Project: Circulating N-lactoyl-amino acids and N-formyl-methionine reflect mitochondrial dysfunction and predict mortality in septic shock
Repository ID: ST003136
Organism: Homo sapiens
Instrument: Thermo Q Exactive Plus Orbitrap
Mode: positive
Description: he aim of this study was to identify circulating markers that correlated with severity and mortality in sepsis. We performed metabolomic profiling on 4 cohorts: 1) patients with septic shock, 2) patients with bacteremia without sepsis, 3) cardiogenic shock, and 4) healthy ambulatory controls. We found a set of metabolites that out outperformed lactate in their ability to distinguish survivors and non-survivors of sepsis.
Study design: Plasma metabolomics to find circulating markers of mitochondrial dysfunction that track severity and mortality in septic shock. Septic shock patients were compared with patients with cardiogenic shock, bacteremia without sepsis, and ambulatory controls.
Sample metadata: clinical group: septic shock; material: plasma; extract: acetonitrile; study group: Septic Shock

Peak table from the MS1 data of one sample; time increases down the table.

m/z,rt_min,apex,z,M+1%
533.909,6.12,9.7e5,-,-
779.918,6.12,9.3e5,-,-
656.913,6.12,9.1e5,-,-
820.920,6.12,8.4e5,-,-
615.912,6.12,8.4e5,-,-
574.911,6.12,8.2e5,-,-
492.907,6.12,7.2e5,2,36
228.992,6.12,7.0e5,-,-
187.007,6.12,6.5e5,-,-
460.924,6.12,6.3e5,-,-
545.889,6.12,6.0e5,-,-
646.912,6.12,5.9e5,-,-
686.436,6.12,5.7e5,-,-
914.903,6.12,5.6e5,-,-
627.892,6.12,5.5e5,-,-
624.930,6.12,5.5e5,-,-
709.895,6.12,5.1e5,-,-
104.981,6.12,5.0e5,-,-
873.902,6.12,4.9e5,-,-
563.432,6.12,4.6e5,-,-
885.882,6.12,4.1e5,-,-
810.917,6.12,3.9e5,-,-
862.422,6.12,3.7e5,-,-
510.937,6.12,3.3e5,-,-
520.945,6.12,3.3e5,-,-
105.008,6.12,3.2e5,-,-
903.425,6.12,3.0e5,-,-
856.862,6.12,2.9e5,-,-
996.906,6.12,2.7e5,-,-
774.858,6.12,2.6e5,-,-
751.399,6.12,2.2e5,-,-
639.874,6.12,2.2e5,-,-
938.863,6.12,2.0e5,-,-
104.998,6.14,1.2e6,-,-
668.894,6.14,1.2e6,-,-
518.966,6.14,1.2e6,-,-
727.939,6.14,7.8e5,-,-
105.029,6.14,7.3e5,-,-
439.925,6.14,6.8e5,-,-
902.923,6.14,6.1e5,-,-
105.005,6.14,6.0e5,-,-
943.924,6.14,5.1e5,-,-
469.448,6.14,4.8e5,-,-
564.909,6.14,4.2e5,-,-
684.925,6.14,4.1e5,-,-
481.931,6.14,4.0e5,-,-
868.958,6.14,3.8e5,-,-
268.953,6.14,3.1e5,-,-
169.980,6.14,2.6e5,-,-
874.403,6.14,2.5e5,-,-
967.885,6.14,2.5e5,-,-
598.991,6.14,2.3e5,-,-
524.953,6.14,2.2e5,-,-
710.963,6.14,2.0e5,-,-
187.015,6.14,1.8e5,-,-
551.451,6.16,1.0e6,-,-
510.450,6.16,8.2e5,-,-
861.921,6.16,7.3e5,1,26
838.462,6.16,6.4e5,-,-
269.145,6.16,5.4e5,-,-
932.444,6.16,4.1e5,-,-
891.944,6.16,3.7e5,-,-
720.518,6.16,2.9e5,-,-
410.904,6.16,2.5e5,-,-
721.876,6.16,2.4e5,-,-
271.420,6.16,2.4e5,-,-
105.582,6.16,1.8e5,-,-
767.938,6.18,1.4e6,1,15
919.963,6.18,1.2e6,-,-
645.435,6.18,6.4e5,2,105
602.922,6.18,6.0e5,-,-
727.438,6.18,4.8e5,-,-
920.464,6.18,4.7e5,-,-
522.430,6.18,4.5e5,-,-
809.440,6.18,4.1e5,-,-
482.906,6.18,3.9e5,-,-
679.515,6.18,3.8e5,-,-
961.466,6.18,3.7e5,-,-
87.218,6.18,3.7e5,-,-
333.956,6.18,3.5e5,-,-
698.416,6.18,3.2e5,-,-
908.986,6.18,3.2e5,-,-
973.447,6.18,3.1e5,-,-
766.927,6.18,2.8e5,-,-
763.943,6.18,1.6e5,-,-
324.015,6.20,1.8e6,-,-
539.471,6.20,1.8e6,-,-
187.004,6.20,1.8e6,-,-
685.934,6.20,1.7e6,1,18
662.475,6.20,1.6e6,2,40
825.980,6.20,1.5e6,1,23
609.493,6.20,1.5e6,2,42
837.960,6.20,1.5e6,-,-
302.034,6.20,1.5e6,-,-
621.473,6.20,1.4e6,-,-
878.962,6.20,1.3e6,-,-
704.953,6.20,1.3e6,1,19
813.999,6.20,1.2e6,2,52
703.476,6.20,1.2e6,-,-
931.944,6.20,1.0e6,-,-
660.964,6.20,9.9e5,-,-
674.456,6.20,8.9e5,-,-
75.444,6.20,8.7e5,-,-
960.965,6.20,7.5e5,-,-
773.499,6.20,7.2e5,-,-
433.036,6.20,6.7e5,-,-
742.967,6.20,6.1e5,-,-
78.107,6.20,5.9e5,-,-
500.992,6.20,5.9e5,-,-
950.962,6.20,5.6e5,-,-
272.006,6.20,4.5e5,-,-
444.985,6.20,4.2e5,-,-
843.521,6.20,3.7e5,-,-
427.945,6.20,3.6e5,-,-
186.967,6.20,3.4e5,-,-
436.013,6.20,3.1e5,-,-
451.906,6.20,2.8e5,-,-
944.425,6.20,2.8e5,-,-
761.518,6.20,2.6e5,-,-
308.990,6.20,2.5e5,-,-
856.002,6.20,2.4e5,-,-
476.962,6.20,2.3e5,-,-
128.937,6.20,2.2e5,-,-
71.658,6.20,2.1e5,-,-
360.946,6.20,1.8e5,-,-
646.937,6.20,1.7e5,-,-
96.329,6.20,1.7e5,-,-
534.975,6.20,1.6e5,-,-
72.220,6.20,1.3e5,-,-
622.951,6.22,1.8e6,-,-
650.494,6.22,1.5e6,-,-
498.469,6.22,1.5e6,-,-
785.479,6.22,1.4e6,2,127
128.958,6.22,1.1e6,-,-
786.954,6.22,1.1e6,1,19
691.496,6.22,1.0e6,2,42
849.940,6.22,1.0e6,1,18
972.944,6.22,1.0e6,-,-
638.012,6.22,9.0e5,2,44
592.452,6.22,8.8e5,-,-
797.460,6.22,7.5e5,2,49
896.003,6.22,7.3e5,-,-
826.481,6.22,7.2e5,-,-
867.482,6.22,6.8e5,-,-
756.459,6.22,6.7e5,-,-
879.463,6.22,5.7e5,-,-
978.004,6.22,5.4e5,-,-
855.502,6.22,5.3e5,-,-
515.047,6.22,4.7e5,-,-
891.444,6.22,4.6e5,-,-
984.926,6.22,4.1e5,-,-
457.467,6.22,3.6e5,-,-
187.024,6.22,3.2e5,-,-
534.411,6.22,3.1e5,-,-
575.976,6.22,3.0e5,-,-
896.502,6.22,2.1e5,-,-
821.922,6.22,2.1e5,-,-
664.999,6.22,1.9e5,-,-
270.977,6.24,1.6e6,-,-
603.931,6.24,1.6e6,-,-
715.457,6.24,1.2e6,-,-
633.454,6.24,1.1e6,-,-
832.900,6.24,1.1e6,1,19
128.949,6.24,1.0e6,-,-
768.439,6.24,6.4e5,-,-
104.999,6.24,5.7e5,-,-
292.943,6.24,4.9e5,-,-
850.441,6.24,4.4e5,-,-
292.977,6.24,4.4e5,-,-
187.010,6.24,4.1e5,-,-
481.429,6.24,3.6e5,-,-
278.944,6.24,3.3e5,-,-
745.623,6.24,2.7e5,-,-
504.888,6.25,8.6e5,-,-
438.916,6.25,8.3e5,-,-
520.919,6.25,7.5e5,-,-
128.904,6.25,2.6e5,-,-
225.035,6.27,1.5e6,-,-
318.900,6.27,1.2e6,-,-
422.885,6.27,1.2e6,-,-
140.068,6.27,9.3e5,-,-
340.882,6.27,8.2e5,-,-
356.913,6.27,7.8e5,-,-
285.056,6.27,7.4e5,-,-
296.918,6.27,7.1e5,-,-
138.066,6.27,5.7e5,-,-
400.903,6.27,5.6e5,-,-
219.027,6.27,5.3e5,-,-
78.956,6.27,2.8e5,-,-
136.048,6.27,2.8e5,-,-
160.133,6.29,1.5e6,-,-
102.091,6.29,8.8e5,-,-
171.169,6.29,8.4e5,-,-
173.129,6.29,8.0e5,-,-
162.113,6.29,6.9e5,-,-
463.016,6.29,5.3e5,-,-
290.160,6.29,4.4e5,-,-
197.053,6.29,4.1e5,-,-
334.186,6.29,3.0e5,-,-
434.217,6.29,2.4e5,-,-
197.065,6.29,1.9e5,-,-
545.019,6.29,1.8e5,-,-
387.087,6.29,9.0e4,-,-
261.145,6.31,1.4e6,1,12
421.006,6.31,1.1e6,-,-
539.095,6.31,1.0e6,-,-
443.014,6.31,7.3e5,-,-
464.996,6.31,5.6e5,-,-
441.034,6.31,3.7e5,-,-
739.037,6.31,3.5e5,1,51
375.005,6.31,3.3e5,-,-
299.135,6.31,2.7e5,-,-
343.124,6.31,2.6e5,-,-
202.051,6.31,2.5e5,-,-
345.127,6.31,2.2e5,-,-
109.060,6.31,2.2e5,-,-
143.118,6.31,1.8e5,-,-
163.060,6.31,1.7e5,-,-
162.076,6.31,1.5e5,-,-
396.987,6.31,1.5e5,-,-
225.085,6.31,1.5e5,-,-
445.011,6.31,1.2e5,-,-
289.072,6.31,1.1e5,-,-
219.098,6.31,8.8e4,-,-
673.091,6.33,1.4e6,1,51
695.073,6.33,8.2e5,1,60
180.069,6.33,4.6e5,-,-
353.023,6.33,4.5e5,-,-
717.055,6.33,4.4e5,1,71
148.061,6.33,4.2e5,-,-
239.064,6.33,3.5e5,-,-
159.077,6.33,3.0e5,-,-
165.051,6.33,2.5e5,-,-
189.087,6.33,2.5e5,-,-
271.090,6.33,1.7e5,-,-
285.069,6.33,1.5e5,-,-
78.765,6.33,1.5e5,-,-
214.032,6.33,1.1e5,-,-
120.066,6.33,1.0e5,-,-
375.099,6.33,9.1e4,-,-
173.092,6.33,9.0e4,-,-
166.108,6.33,8.2e4,-,-
97.029,6.33,7.6e4,-,-
278.124,6.35,1.0e6,-,-
159.113,6.35,4.1e5,-,-
367.121,6.35,4.0e5,1,13
227.064,6.35,3.2e5,-,-
288.119,6.35,3.0e5,-,-
346.009,6.35,2.9e5,-,-
206.114,6.35,2.5e5,-,-
176.103,6.35,2.3e5,-,-
151.048,6.35,2.1e5,-,-
204.135,6.35,2.0e5,-,-
263.124,6.35,2.0e5,-,-
93.065,6.35,2.0e5,-,-
212.101,6.35,1.4e5,-,-
272.135,6.35,1.3e5,-,-
152.032,6.35,1.2e5,-,-
379.150,6.35,1.2e5,-,-
217.155,6.35,1.1e5,-,-
189.124,6.35,8.7e4,-,-
258.110,6.35,8.1e4,-,-
110.071,6.37,1.4e6,-,-
393.120,6.37,9.9e5,-,-
124.087,6.37,9.1e5,1,6
447.107,6.37,6.3e5,1,18
376.142,6.37,5.8e5,-,-
251.100,6.37,3.0e5,-,-
228.096,6.37,3.0e5,-,-
359.125,6.37,2.3e5,-,-
469.089,6.37,2.3e5,-,-
192.123,6.37,2.1e5,-,-
255.145,6.37,2.1e5,-,-
264.091,6.37,1.9e5,-,-
214.108,6.37,1.8e5,-,-
86.097,6.37,1.8e5,-,-
131.082,6.37,1.6e5,-,-
100.076,6.37,1.5e5,-,-
552.190,6.37,1.4e5,-,-
185.033,6.37,1.2e5,-,-
395.117,6.37,9.1e4,-,-
170.087,6.37,7.6e4,-,-
329.073,6.39,1.3e6,-,-
373.037,6.39,3.7e5,-,-
153.041,6.39,3.1e5,-,-
447.216,6.39,2.2e5,-,-
194.033,6.39,1.9e5,-,-
351.055,6.39,1.9e5,-,-
144.985,6.39,1.2e5,-,-
274.911,6.41,5.0e5,-,-
129.139,6.41,3.0e5,-,-
380.875,6.41,8.3e4,-,-
304.151,6.43,4.1e5,-,-
257.075,6.43,3.6e5,-,-
190.119,6.43,2.2e5,-,-
286.151,6.43,1.8e5,-,-
279.057,6.43,1.5e5,-,-
188.176,6.43,1.1e5,-,-
208.049,6.43,1.1e5,-,-
257.062,6.43,1.1e5,-,-
326.132,6.43,8.6e4,-,-
191.066,6.45,7.0e5,-,-
349.111,6.45,4.7e5,1,13
232.129,6.45,3.5e5,-,-
637.297,6.45,2.5e5,1,33
213.048,6.45,2.1e5,-,-
225.165,6.45,2.1e5,2,28
275.101,6.45,1.8e5,-,-
365.085,6.45,1.3e5,-,-
697.228,6.45,9.4e4,-,-
360.150,6.47,5.4e5,1,12
259.140,6.47,9.1e4,-,-
513.212,6.47,9.1e4,-,-
204.913,6.49,3.5e5,-,-
246.924,6.49,2.5e5,-,-
145.097,6.49,1.9e5,-,-
125.071,6.49,1.8e5,-,-
368.002,6.49,1.6e5,-,-
291.155,6.49,1.0e5,-,-
365.203,6.51,7.0e5,1,15
346.020,6.51,5.3e5,-,-
247.129,6.51,3.6e5,-,-
371.223,6.51,3.2e5,-,-
245.113,6.51,3.2e5,-,-
332.145,6.51,1.6e5,-,-
259.129,6.51,1.2e5,-,-
266.106,6.51,1.0e5,-,-
128.071,6.51,9.8e4,-,-
259.093,6.51,9.7e4,-,-
596.270,6.51,7.6e4,-,-
133.028,6.53,1.5e6,-,-
118.086,6.53,1.4e6,1,7
372.190,6.53,1.4e6,-,-
205.118,6.53,1.2e6,1,10
382.837,6.53,1.0e6,-,-
183.965,6.53,8.9e5,-,-
276.119,6.53,8.0e5,1,12
240.906,6.53,6.0e5,-,-
247.093,6.53,6.0e5,-,-
298.053,6.53,5.7e5,-,-
114.091,6.53,5.3e5,-,-
102.055,6.53,5.2e5,-,-
171.077,6.53,5.1e5,1,16
364.171,6.53,4.2e5,-,-
413.035,6.53,4.0e5,1,15
307.114,6.53,3.8e5,-,-
435.017,6.53,3.7e5,1,23
144.934,6.53,3.4e5,-,-
189.087,6.53,3.3e5,-,-
502.786,6.53,3.2e5,-,-
114.055,6.53,2.9e5,-,-
241.070,6.53,2.6e5,2,29
205.082,6.53,2.3e5,-,-
204.123,6.53,1.9e5,-,-
622.736,6.53,1.9e5,-,-
70.065,6.53,1.8e5,-,-
371.187,6.53,1.7e5,-,-
261.119,6.53,1.5e5,-,-
398.811,6.53,1.4e5,-,-
180.087,6.53,1.4e5,-,-
106.050,6.53,1.2e5,-,-
617.780,6.53,1.2e5,-,-
337.153,6.53,1.2e5,-,-
236.090,6.53,1.1e5,-,-
962.762,6.53,1.1e5,-,-
214.032,6.53,9.0e4,-,-
320.035,6.53,9.0e4,-,-
252.108,6.53,8.9e4,-,-
222.895,6.53,8.7e4,-,-
166.916,6.53,8.2e4,-,-
135.096,6.53,8.0e4,-,-
132.066,6.55,1.5e6,-,-
257.933,6.55,8.6e5,-,-
191.103,6.55,5.8e5,-,-
252.977,6.55,5.7e5,-,-
274.092,6.55,4.7e5,1,17
292.103,6.55,4.1e5,-,-
144.982,6.55,3.3e5,-,-
278.862,6.55,3.1e5,-,-
158.913,6.55,3.0e5,-,-
264.884,6.55,3.0e5,-,-
454.155,6.55,2.6e5,-,-
303.204,6.55,2.6e5,2,27
372.926,6.55,2.4e5,-,-
377.881,6.55,2.4e5,-,-
192.050,6.55,2.3e5,-,-
235.951,6.55,2.2e5,-,-
292.114,6.55,2.0e5,-,-
120.957,6.55,1.9e5,-,-
86.060,6.55,1.9e5,-,-
656.201,6.55,1.9e5,-,-
149.056,6.55,1.9e5,-,-
238.092,6.55,1.8e5,-,-
88.039,6.55,1.6e5,-,-
179.010,6.55,1.6e5,-,-
607.869,6.55,1.4e5,-,-
492.875,6.55,1.4e5,-,-
146.980,6.55,1.3e5,-,-
497.831,6.55,1.2e5,-,-
384.832,6.55,1.1e5,-,-
